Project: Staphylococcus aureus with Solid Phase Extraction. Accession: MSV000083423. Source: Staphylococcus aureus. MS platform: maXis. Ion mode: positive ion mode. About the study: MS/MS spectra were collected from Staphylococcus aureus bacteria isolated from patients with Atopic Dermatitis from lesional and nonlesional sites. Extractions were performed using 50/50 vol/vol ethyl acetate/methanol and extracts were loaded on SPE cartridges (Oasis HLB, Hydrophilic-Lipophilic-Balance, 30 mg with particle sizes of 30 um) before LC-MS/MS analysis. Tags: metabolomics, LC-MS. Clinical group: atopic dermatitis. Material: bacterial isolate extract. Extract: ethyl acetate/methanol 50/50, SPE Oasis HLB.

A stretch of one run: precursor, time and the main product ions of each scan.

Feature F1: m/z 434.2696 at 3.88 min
{"peaks": {"296.197": 999,"132.099": 821,"197.125": 579,"395.270": 549,"169.131": 413,"396.268": 248,"198.130": 233,"86.094": 229,"393.241": 214,"215.128": 211,"245.125": 197,"293.193": 177,"325.137": 168,"284.173": 156,"295.207": 151,"279.173": 148,"376.225": 139,"278.147": 136,"297.188": 129,"228.166": 126,"120.073": 124,"268.202": 122,"247.154": 117,"318.854": 112,"367.268": 107,"425.274": 107,"131.933": 105,"195.113": 102}}

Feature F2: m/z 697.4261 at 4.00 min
{"peaks": {"473.275": 999,"697.430": 414,"474.279": 362,"197.164": 184,"245.133": 168,"246.127": 153,"101.071": 142,"178.132": 132,"376.223": 132,"583.355": 129,"342.174": 124,"148.055": 120,"583.314": 101,"332.149": 88,"461.010": 86,"660.367": 86,"244.171": 84,"617.302": 84,"195.102": 82,"217.131": 82,"263.132": 82,"280.168": 82,"189.088": 81,"454.246": 81,"245.113": 76,"266.012": 76,"322.206": 76,"342.211": 76}}

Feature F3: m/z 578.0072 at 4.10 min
{"peaks": {"200.137": 999,"228.133": 725,"473.273": 592,"308.200": 242,"132.100": 188,"376.222": 163,"474.275": 160,"342.184": 149,"201.136": 131,"343.186": 131,"120.078": 127,"183.112": 112,"426.267": 110,"377.223": 101,"296.197": 100,"391.230": 98,"395.254": 98,"197.133": 88,"279.164": 87,"229.137": 85,"195.109": 83,"245.128": 80,"294.185": 80,"141.101": 76,"183.151": 74,"474.184": 74,"184.115": 71,"409.250": 71}}

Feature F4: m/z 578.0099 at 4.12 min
{"peaks": {"200.138": 999,"473.278": 863,"228.129": 598,"132.100": 360,"474.268": 310,"279.171": 302,"195.110": 287,"572.349": 248,"325.188": 221,"342.186": 211,"86.094": 205,"183.113": 186,"308.195": 182,"201.140": 180,"519.295": 147,"409.245": 145,"211.144": 143,"342.162": 141,"199.123": 139,"360.182": 132,"168.111": 130,"394.254": 128,"554.332": 128,"170.132": 124,"171.143": 124,"237.148": 122,"475.276": 122,"229.099": 120}}

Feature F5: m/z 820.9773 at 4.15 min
{"peaks": {"183.150": 999,"473.277": 696,"474.273": 503,"211.141": 383,"195.118": 293,"763.929": 285,"244.131": 248,"495.258": 215,"217.127": 203,"308.197": 200,"286.156": 185,"658.393": 185,"387.931": 175,"279.164": 173,"97.029": 170,"810.422": 170,"244.062": 168,"377.225": 153,"556.312": 150,"257.162": 148,"423.954": 138,"212.126": 135,"477.273": 135,"588.354": 133,"733.409": 133,"212.141": 130,"126.057": 128,"415.231": 128}}

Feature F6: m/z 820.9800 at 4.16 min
{"peaks": {"473.280": 999,"183.148": 662,"211.143": 429,"385.209": 361,"308.195": 333,"630.370": 312,"360.185": 305,"505.048": 283,"744.378": 255,"745.443": 230,"764.426": 227,"776.435": 223,"196.080": 209,"475.278": 202,"235.068": 198,"245.126": 198,"280.179": 198,"297.184": 198,"683.012": 198,"330.143": 195,"594.308": 195,"763.925": 195,"776.320": 191,"820.977": 191,"120.077": 184,"179.111": 184,"217.126": 184,"381.245": 184}}

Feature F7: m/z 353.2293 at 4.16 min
{"peaks": {"353.229": 999,"281.925": 162,"199.088": 153,"330.321": 120,"331.229": 102,"236.134": 63,"149.103": 57}}

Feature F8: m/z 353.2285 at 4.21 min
{"peaks": {"180.099": 999,"351.249": 897,"284.996": 856,"167.022": 836,"327.083": 816,"287.006": 795,"179.115": 734,"312.003": 673,"256.890": 591,"335.056": 530,"311.145": 306}}

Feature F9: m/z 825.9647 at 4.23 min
{"peaks": {"825.965": 999,"325.207": 234,"263.902": 212,"99.043": 177,"155.071": 175,"344.195": 175,"248.879": 158,"581.924": 153,"658.648": 148,"199.106": 140,"602.021": 140,"563.974": 134,"245.884": 132,"529.929": 132,"561.958": 132,"822.998": 132,"299.944": 126,"693.944": 126,"611.985": 124,"245.110": 121,"251.065": 121,"522.787": 118,"583.942": 118,"182.097": 113,"331.155": 107,"549.264": 99,"808.483": 94,"469.915": 91}}

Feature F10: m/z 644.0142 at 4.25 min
{"peaks": {"644.010": 999,"155.072": 298,"500.218": 216,"280.197": 183,"87.042": 176,"401.265": 165,"249.023": 162,"285.119": 158,"393.209": 147,"615.249": 147,"225.151": 144,"427.257": 144,"363.003": 140,"408.232": 133,"382.170": 126,"246.926": 119,"517.317": 115,"594.307": 115,"501.228": 104,"602.019": 61,"501.523": 50}}

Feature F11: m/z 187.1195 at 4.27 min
{"peaks": {"187.117": 999,"163.115": 376,"97.011": 111}}

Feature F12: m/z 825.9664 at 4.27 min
{"peaks": {"825.968": 999,"263.899": 135,"694.975": 134,"383.978": 124,"693.952": 119,"357.905": 111,"449.925": 107,"337.876": 105,"582.943": 105,"254.924": 102,"561.924": 98,"166.034": 96,"583.922": 90,"567.238": 87,"245.893": 85,"247.884": 85,"288.899": 83,"364.105": 83,"303.173": 81,"331.139": 79,"231.118": 77,"338.223": 77,"559.134": 77,"622.143": 70,"524.071": 66,"342.173": 64,"608.960": 62,"613.175": 60}}
